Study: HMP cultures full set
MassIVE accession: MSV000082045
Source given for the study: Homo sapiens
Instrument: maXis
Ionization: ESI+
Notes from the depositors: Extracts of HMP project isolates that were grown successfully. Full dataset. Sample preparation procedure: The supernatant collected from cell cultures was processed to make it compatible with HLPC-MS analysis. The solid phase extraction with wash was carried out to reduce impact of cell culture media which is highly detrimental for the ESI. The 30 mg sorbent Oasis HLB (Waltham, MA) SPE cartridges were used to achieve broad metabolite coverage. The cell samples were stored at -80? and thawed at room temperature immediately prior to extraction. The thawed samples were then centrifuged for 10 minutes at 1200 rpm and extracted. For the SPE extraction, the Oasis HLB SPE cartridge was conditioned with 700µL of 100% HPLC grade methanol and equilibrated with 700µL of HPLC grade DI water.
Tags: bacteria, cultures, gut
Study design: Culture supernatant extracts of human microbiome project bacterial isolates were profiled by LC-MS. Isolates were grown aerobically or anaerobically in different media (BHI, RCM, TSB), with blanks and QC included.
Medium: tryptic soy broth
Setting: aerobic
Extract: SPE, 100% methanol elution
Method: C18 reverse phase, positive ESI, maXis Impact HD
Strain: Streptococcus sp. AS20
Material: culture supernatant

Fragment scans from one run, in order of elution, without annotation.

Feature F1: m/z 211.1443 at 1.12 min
Peak | Peak m/z | relative abundance
1 | 86.0961 | 105
2 | 87.0987 | 33
3 | 110.0719 | 44
4 | 114.0928 | 47
5 | 125.0720 | 27
6 | 132.0735 | 30
7 | 136.0620 | 33
8 | 138.1281 | 39
9 | 140.1442 | 51
10 | 165.1382 | 29
11 | 166.0887 | 62
12 | 169.1060 | 47
13 | 170.1089 | 41
14 | 180.0574 | 50
15 | 183.1619 | 48
16 | 195.1095 | 33
17 | 211.1456 | 1000

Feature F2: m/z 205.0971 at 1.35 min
Peak | Peak m/z | relative abundance
1 | 90.9799 | 35
2 | 103.0530 | 47
3 | 113.0356 | 35
4 | 113.1086 | 52
5 | 115.0518 | 35
6 | 116.0484 | 30
7 | 116.0699 | 44
8 | 118.0655 | 54
9 | 119.0725 | 44
10 | 120.0809 | 1000
11 | 121.0830 | 35
12 | 122.9855 | 44
13 | 130.0631 | 66
14 | 131.0480 | 98
15 | 132.0806 | 277
16 | 133.1004 | 49
17 | 144.0842 | 35
18 | 146.0589 | 133
19 | 148.0775 | 62
20 | 153.0482 | 30
21 | 159.0776 | 44
22 | 160.0760 | 179
23 | 177.1030 | 273
24 | 178.1059 | 32
25 | 182.9982 | 40
26 | 188.0745 | 271
27 | 189.0785 | 93
28 | 195.1297 | 32
29 | 196.0647 | 52
30 | 205.0983 | 902

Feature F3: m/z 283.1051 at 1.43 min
Peak | Peak m/z | relative abundance
1 | 84.9556 | 119
2 | 86.0951 | 129
3 | 91.0528 | 139
4 | 110.0241 | 159
5 | 112.1095 | 109
6 | 113.1036 | 159
7 | 114.0699 | 139
8 | 116.0751 | 308
9 | 119.0381 | 134
10 | 127.0910 | 119
11 | 129.0986 | 104
12 | 131.0661 | 114
13 | 133.0627 | 144
14 | 137.0757 | 114
15 | 137.1087 | 119
16 | 146.9663 | 159
17 | 147.1097 | 159
18 | 156.0742 | 129
19 | 157.0638 | 134
20 | 171.0595 | 119
21 | 176.0082 | 149
22 | 191.0793 | 104
23 | 209.0995 | 124
24 | 211.1033 | 164
25 | 216.9790 | 114
26 | 219.1068 | 99
27 | 220.1260 | 99
28 | 223.0839 | 119
29 | 224.1278 | 109
30 | 234.1220 | 99
31 | 239.0773 | 109
32 | 241.9911 | 114
33 | 244.1252 | 109
34 | 254.1431 | 134
35 | 281.1537 | 99
36 | 283.1089 | 1000

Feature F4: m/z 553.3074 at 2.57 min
Peak | Peak m/z | relative abundance
1 | 86.0917 | 30
2 | 200.1297 | 101
3 | 228.1232 | 74
4 | 229.1434 | 190
5 | 325.1706 | 40
6 | 326.1913 | 1000
7 | 327.1944 | 177

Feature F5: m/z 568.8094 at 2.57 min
Peak | Peak m/z | relative abundance
1 | 84.0767 | 45
2 | 86.0921 | 102
3 | 115.0801 | 33
4 | 129.0955 | 107
5 | 133.0546 | 42
6 | 186.1146 | 35
7 | 197.1189 | 38
8 | 198.1139 | 70
9 | 213.0756 | 77
10 | 226.1075 | 211
11 | 230.1023 | 1000
12 | 231.1031 | 111
13 | 339.1861 | 105
14 | 468.2194 | 43

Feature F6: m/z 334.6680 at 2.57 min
Peak | Peak m/z | relative abundance
1 | 86.0930 | 451
2 | 88.0343 | 65
3 | 110.0657 | 49
4 | 115.0824 | 40
5 | 116.0650 | 69
6 | 120.0741 | 96
7 | 125.0643 | 111
8 | 132.0965 | 63
9 | 133.0534 | 43
10 | 139.0796 | 33
11 | 141.0956 | 85
12 | 143.1095 | 271
13 | 156.0944 | 124
14 | 166.0479 | 36
15 | 166.0776 | 141
16 | 167.0729 | 111
17 | 171.1054 | 31
18 | 177.0924 | 54
19 | 178.1272 | 60
20 | 183.1405 | 34
21 | 184.0974 | 106
22 | 195.0650 | 41
23 | 201.1141 | 1000
24 | 202.1145 | 97
25 | 212.0932 | 540
26 | 213.0936 | 42
27 | 215.1306 | 37
28 | 223.1478 | 33
29 | 229.1062 | 107
30 | 229.1444 | 444
31 | 237.1245 | 38
32 | 239.1277 | 42
33 | 264.1242 | 49
34 | 292.1182 | 37
35 | 309.1247 | 68
36 | 326.1550 | 79

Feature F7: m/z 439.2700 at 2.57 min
Peak | Peak m/z | relative abundance
1 | 86.0919 | 241
2 | 98.0552 | 51
3 | 116.0648 | 89
4 | 126.0486 | 73
5 | 183.1404 | 431
6 | 184.1434 | 34
7 | 211.1340 | 799
8 | 212.1367 | 85
9 | 215.1292 | 42
10 | 229.1437 | 562
11 | 230.1445 | 81
12 | 324.2119 | 130
13 | 326.1916 | 1000
14 | 327.1957 | 139
15 | 439.2704 | 413

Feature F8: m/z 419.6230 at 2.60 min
Peak | Peak m/z | relative abundance
1 | 86.0754 | 60
2 | 120.0509 | 85
3 | 127.0551 | 88
4 | 133.0274 | 70
5 | 155.0431 | 269
6 | 183.1037 | 140
7 | 213.0353 | 138
8 | 217.0798 | 206
9 | 218.0821 | 37
10 | 230.0568 | 1000
11 | 231.0584 | 84
12 | 240.1119 | 41
13 | 245.0676 | 134
14 | 252.0725 | 80
15 | 337.1400 | 344
16 | 338.1405 | 64
17 | 365.1274 | 247
18 | 366.1303 | 63
19 | 399.1039 | 143
20 | 400.1072 | 36

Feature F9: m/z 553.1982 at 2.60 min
Peak | Peak m/z | relative abundance
1 | 86.0743 | 60
2 | 141.0671 | 48
3 | 155.0793 | 65
4 | 183.0671 | 44
5 | 200.0906 | 156
6 | 228.0781 | 66
7 | 229.0979 | 379
8 | 230.1019 | 43
9 | 325.1076 | 43
10 | 326.1268 | 1000
11 | 327.1299 | 161
12 | 360.1027 | 32

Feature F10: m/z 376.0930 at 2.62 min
Peak | Peak m/z | relative abundance
1 | 86.0674 | 57
2 | 103.0166 | 31
3 | 110.0320 | 88
4 | 116.0302 | 48
5 | 120.0385 | 517
6 | 121.0406 | 69
7 | 183.0849 | 50
8 | 217.0599 | 236
9 | 229.0750 | 1000
10 | 230.0785 | 144
11 | 245.0417 | 150
12 | 251.0625 | 36
13 | 263.0506 | 36
14 | 376.0938 | 255

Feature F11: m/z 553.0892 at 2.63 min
Peak | Peak m/z | relative abundance
1 | 86.0580 | 64
2 | 98.0163 | 36
3 | 125.9995 | 40
4 | 141.0394 | 38
5 | 155.0488 | 57
6 | 200.0501 | 135
7 | 228.0331 | 56
8 | 229.0526 | 343
9 | 230.0552 | 38
10 | 263.0219 | 253
11 | 325.0411 | 39
12 | 326.0625 | 1000
13 | 327.0652 | 154
14 | 360.0320 | 485

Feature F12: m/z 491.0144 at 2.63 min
Peak | Peak m/z | relative abundance
1 | 84.0064 | 42
2 | 86.0569 | 121
3 | 103.0078 | 43
4 | 104.0070 | 468
5 | 105.0086 | 50
6 | 116.0193 | 486
7 | 117.0191 | 54
8 | 120.0267 | 1000
9 | 121.0292 | 67
10 | 125.0128 | 38
11 | 136.0156 | 204
12 | 156.0306 | 38
13 | 181.0164 | 148
14 | 201.0176 | 219
15 | 202.0165 | 39
16 | 217.0373 | 345
17 | 218.0394 | 51
18 | 228.9986 | 405
19 | 229.0537 | 665
20 | 230.0053 | 50
21 | 230.0574 | 74
22 | 235.0405 | 62
23 | 245.0197 | 340
24 | 254.0169 | 41
25 | 263.0222 | 554
26 | 264.0233 | 38
27 | 265.0372 | 102
28 | 328.0190 | 72
29 | 357.9973 | 50
30 | 360.0312 | 354
31 | 361.0334 | 108
32 | 376.0022 | 942
33 | 377.0026 | 193
34 | 378.0008 | 41
35 | 394.0036 | 38
36 | 491.0142 | 853

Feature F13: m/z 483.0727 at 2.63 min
Peak | Peak m/z | relative abundance
1 | 84.0053 | 37
2 | 86.0574 | 155
3 | 98.0156 | 32
4 | 101.0260 | 59
5 | 116.0188 | 64
6 | 125.9984 | 73
7 | 167.0077 | 34
8 | 167.0438 | 37
9 | 169.0541 | 37
10 | 183.0675 | 255
11 | 184.0669 | 58
12 | 195.0267 | 63
13 | 211.0504 | 185
14 | 212.0092 | 44
15 | 215.0435 | 1000
16 | 216.0449 | 98
17 | 217.0432 | 42
18 | 230.0152 | 40
19 | 294.0487 | 62
20 | 308.0622 | 51
21 | 316.0458 | 66
22 | 317.0498 | 43
23 | 367.0547 | 32
24 | 391.0552 | 59
25 | 409.0547 | 48
26 | 418.0511 | 43

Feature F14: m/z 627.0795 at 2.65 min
Peak | Peak m/z | relative abundance
1 | 120.0285 | 82
2 | 127.0313 | 139
3 | 155.0145 | 230
4 | 183.0703 | 34
5 | 217.0399 | 166
6 | 229.0558 | 500
7 | 230.0584 | 55
8 | 245.0233 | 62
9 | 286.0526 | 157
10 | 383.0638 | 1000
11 | 384.0658 | 219
12 | 399.0312 | 62
13 | 527.5729 | 54
14 | 530.0673 | 64
15 | 627.0792 | 857

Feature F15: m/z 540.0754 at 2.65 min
Peak | Peak m/z | relative abundance
1 | 86.0590 | 205
2 | 101.0268 | 32
3 | 120.0305 | 33
4 | 126.0003 | 40
5 | 126.0345 | 31
6 | 141.0400 | 72
7 | 155.0506 | 90
8 | 167.0466 | 47
9 | 169.0608 | 48
10 | 183.0334 | 87
11 | 183.0698 | 123
12 | 195.0295 | 51
13 | 200.0529 | 529
14 | 201.0400 | 77
15 | 211.0531 | 96
16 | 215.0460 | 1000
17 | 216.0493 | 123
18 | 228.0363 | 157
19 | 230.0152 | 38
20 | 294.0569 | 51
21 | 308.0654 | 84
22 | 312.0583 | 38
23 | 316.0508 | 88
24 | 325.0451 | 33
25 | 391.0662 | 41
26 | 409.0682 | 68
27 | 418.0610 | 63
28 | 537.0692 | 85

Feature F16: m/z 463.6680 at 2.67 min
Peak | Peak m/z | relative abundance
1 | 84.0288 | 116
2 | 86.0809 | 90
3 | 98.0423 | 37
4 | 101.0513 | 72
5 | 110.0497 | 38
6 | 116.0488 | 78
7 | 120.0583 | 172
8 | 126.0315 | 56
9 | 148.0334 | 53
10 | 167.0869 | 38
11 | 169.1030 | 131
12 | 195.0769 | 66
13 | 197.0923 | 137
14 | 209.0535 | 38
15 | 217.0924 | 109
16 | 218.0945 | 40
17 | 227.0614 | 55
18 | 245.0688 | 1000
19 | 246.0718 | 132
20 | 294.1263 | 44
21 | 342.1191 | 78
22 | 358.1472 | 40
23 | 441.1682 | 83
24 | 455.1822 | 106

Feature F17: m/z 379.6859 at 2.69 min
Peak | Peak m/z | relative abundance
1 | 84.0399 | 93
2 | 86.0904 | 140
3 | 102.0485 | 370
4 | 116.0636 | 261
5 | 118.0797 | 1000
6 | 120.0723 | 199
7 | 128.0994 | 125
8 | 130.0560 | 91
9 | 143.1086 | 479
10 | 169.0880 | 141
11 | 169.1268 | 148
12 | 171.1016 | 208
13 | 183.1046 | 238
14 | 194.1100 | 103
15 | 197.1153 | 116
16 | 199.0955 | 234
17 | 212.0911 | 88
18 | 217.0930 | 69
19 | 217.1213 | 714
20 | 218.1224 | 76
21 | 227.0887 | 412
22 | 229.1057 | 247
23 | 229.1431 | 148
24 | 244.1172 | 144
25 | 244.1559 | 71
26 | 245.1149 | 759
27 | 246.1164 | 77
28 | 247.1102 | 135
29 | 257.1307 | 98
30 | 268.1499 | 600
31 | 269.1531 | 191
32 | 298.1291 | 77
33 | 326.1459 | 116
34 | 342.1600 | 93
35 | 344.1628 | 455
36 | 345.1694 | 82

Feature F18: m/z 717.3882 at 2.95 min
Peak | Peak m/z | relative abundance
1 | 86.0962 | 187
2 | 120.0775 | 123
3 | 126.0582 | 111
4 | 169.1330 | 361
5 | 181.0973 | 111
6 | 183.1491 | 98
7 | 195.0713 | 121
8 | 195.1117 | 129
9 | 197.1293 | 126
10 | 198.1261 | 110
11 | 200.1374 | 128
12 | 211.1456 | 122
13 | 212.1516 | 100
14 | 215.1380 | 248
15 | 217.1316 | 155
16 | 229.1560 | 379
17 | 230.1137 | 216
18 | 244.1281 | 142
19 | 245.1136 | 1000
20 | 246.1119 | 180
21 | 292.1259 | 145
22 | 296.1995 | 104
23 | 310.1404 | 338
24 | 342.1845 | 237
25 | 344.1812 | 152
26 | 381.2131 | 190
27 | 409.2057 | 448
28 | 427.2688 | 129
29 | 455.2607 | 208
30 | 472.2835 | 106
31 | 508.2757 | 525
32 | 509.2827 | 167
33 | 583.3204 | 411
34 | 584.3300 | 144
35 | 585.3290 | 114
36 | 607.3418 | 301

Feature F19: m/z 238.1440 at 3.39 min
Peak | Peak m/z | relative abundance
1 | 109.0640 | 32
2 | 119.0823 | 22
3 | 136.1113 | 87
4 | 148.0719 | 76
5 | 150.1309 | 32
6 | 178.1238 | 715
7 | 179.1284 | 44
8 | 238.1452 | 1000

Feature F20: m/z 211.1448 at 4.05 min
Peak | Peak m/z | relative abundance
1 | 86.0930 | 124
2 | 98.0677 | 30
3 | 99.0727 | 39
4 | 114.0880 | 37
5 | 120.9847 | 53
6 | 126.0806 | 37
7 | 138.0855 | 35
8 | 142.0198 | 53
9 | 153.0718 | 42
10 | 155.0144 | 50
11 | 155.1608 | 41
12 | 164.0950 | 37
13 | 183.1470 | 162
14 | 185.1642 | 37
15 | 211.1463 | 1000

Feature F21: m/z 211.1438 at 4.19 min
Peak | Peak m/z | relative abundance
1 | 74.9280 | 27
2 | 84.9602 | 83
3 | 86.0968 | 288
4 | 98.0602 | 139
5 | 115.0904 | 37
6 | 125.9883 | 29
7 | 137.0549 | 47
8 | 140.1390 | 24
9 | 153.0655 | 37
10 | 168.1423 | 36
11 | 172.8919 | 29
12 | 179.0714 | 37
13 | 183.1504 | 125
14 | 185.1668 | 37
15 | 211.1453 | 1000

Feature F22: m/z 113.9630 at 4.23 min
Peak | Peak m/z | relative abundance
1 | 74.9333 | 145
2 | 90.9473 | 276
3 | 100.9433 | 159
4 | 101.9861 | 103
5 | 108.9590 | 93
6 | 113.9648 | 1000

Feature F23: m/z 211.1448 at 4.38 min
Peak | Peak m/z | relative abundance
1 | 76.9262 | 43
2 | 86.0951 | 96
3 | 98.0588 | 94
4 | 125.9841 | 168
5 | 126.0616 | 51
6 | 138.1281 | 129
7 | 143.9926 | 43
8 | 153.0538 | 43
9 | 154.0750 | 144
10 | 155.1549 | 123
11 | 185.1583 | 53
12 | 186.9901 | 49
13 | 193.1626 | 60
14 | 211.1458 | 1000

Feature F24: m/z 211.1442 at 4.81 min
Peak | Peak m/z | relative abundance
1 | 86.0973 | 328
2 | 97.9918 | 113
3 | 98.0459 | 88
4 | 98.0611 | 84
5 | 112.1189 | 58
6 | 114.0854 | 44
7 | 122.0871 | 91
8 | 125.0749 | 84
9 | 134.9887 | 47
10 | 135.0101 | 95
11 | 138.1252 | 146
12 | 153.0655 | 51
13 | 154.0689 | 102
14 | 155.0838 | 80
15 | 155.1511 | 179
16 | 155.9762 | 91
17 | 183.1455 | 47
18 | 184.1494 | 95
19 | 195.0998 | 47
20 | 211.1461 | 1000

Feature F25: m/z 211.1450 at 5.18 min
Peak | Peak m/z | relative abundance
1 | 86.0938 | 118
2 | 87.0986 | 56
3 | 97.9654 | 47
4 | 114.0896 | 45
5 | 165.1322 | 49
6 | 166.1170 | 56
7 | 181.0904 | 64
8 | 186.9613 | 45
9 | 193.0307 | 64
10 | 211.1463 | 1000

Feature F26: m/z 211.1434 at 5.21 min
Peak | Peak m/z | relative abundance
1 | 84.0861 | 63
2 | 86.0948 | 113
3 | 98.0612 | 56
4 | 110.0515 | 77
5 | 114.0785 | 101
6 | 127.0868 | 59
7 | 132.9942 | 61
8 | 138.1252 | 50
9 | 148.0728 | 43
10 | 152.0396 | 50
11 | 165.0495 | 38
12 | 168.9259 | 68
13 | 183.1475 | 74
14 | 193.1056 | 43
15 | 195.0932 | 47
16 | 211.1453 | 1000

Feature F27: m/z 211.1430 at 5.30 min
Peak | Peak m/z | relative abundance
1 | 86.0968 | 120
2 | 87.1070 | 52
3 | 98.0607 | 33
4 | 114.0952 | 50
5 | 150.0658 | 46
6 | 155.0811 | 46
7 | 155.1373 | 35
8 | 168.9214 | 35
9 | 183.1114 | 39
10 | 183.1409 | 54
11 | 184.1532 | 39
12 | 189.0063 | 35
13 | 192.0329 | 43
14 | 211.1458 | 1000

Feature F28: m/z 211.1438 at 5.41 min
Peak | Peak m/z | relative abundance
1 | 86.0947 | 106
2 | 98.0360 | 87
3 | 98.0622 | 101
4 | 99.0660 | 39
5 | 111.0076 | 78
6 | 114.0926 | 84
7 | 153.0614 | 50
8 | 170.9572 | 39
9 | 183.1501 | 140
10 | 186.9314 | 56
11 | 209.2537 | 36
12 | 211.1456 | 1000

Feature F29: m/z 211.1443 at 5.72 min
Peak | Peak m/z | relative abundance
1 | 86.0785 | 52
2 | 86.0908 | 134
3 | 98.0629 | 89
4 | 111.0087 | 45
5 | 123.1196 | 78
6 | 127.0861 | 71
7 | 154.0789 | 167
8 | 155.0848 | 56
9 | 168.0408 | 82
10 | 181.1282 | 78
11 | 183.1522 | 167
12 | 211.1453 | 1000

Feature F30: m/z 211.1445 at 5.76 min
Peak | Peak m/z | relative abundance
1 | 74.9306 | 51
2 | 84.0437 | 58
3 | 86.0940 | 119
4 | 98.0606 | 117
5 | 114.0901 | 70
6 | 125.0692 | 86
7 | 125.9864 | 68
8 | 145.0719 | 51
9 | 154.0753 | 65
10 | 155.0801 | 51
11 | 180.9693 | 82
12 | 183.1487 | 98
13 | 183.9781 | 42
14 | 211.1463 | 1000
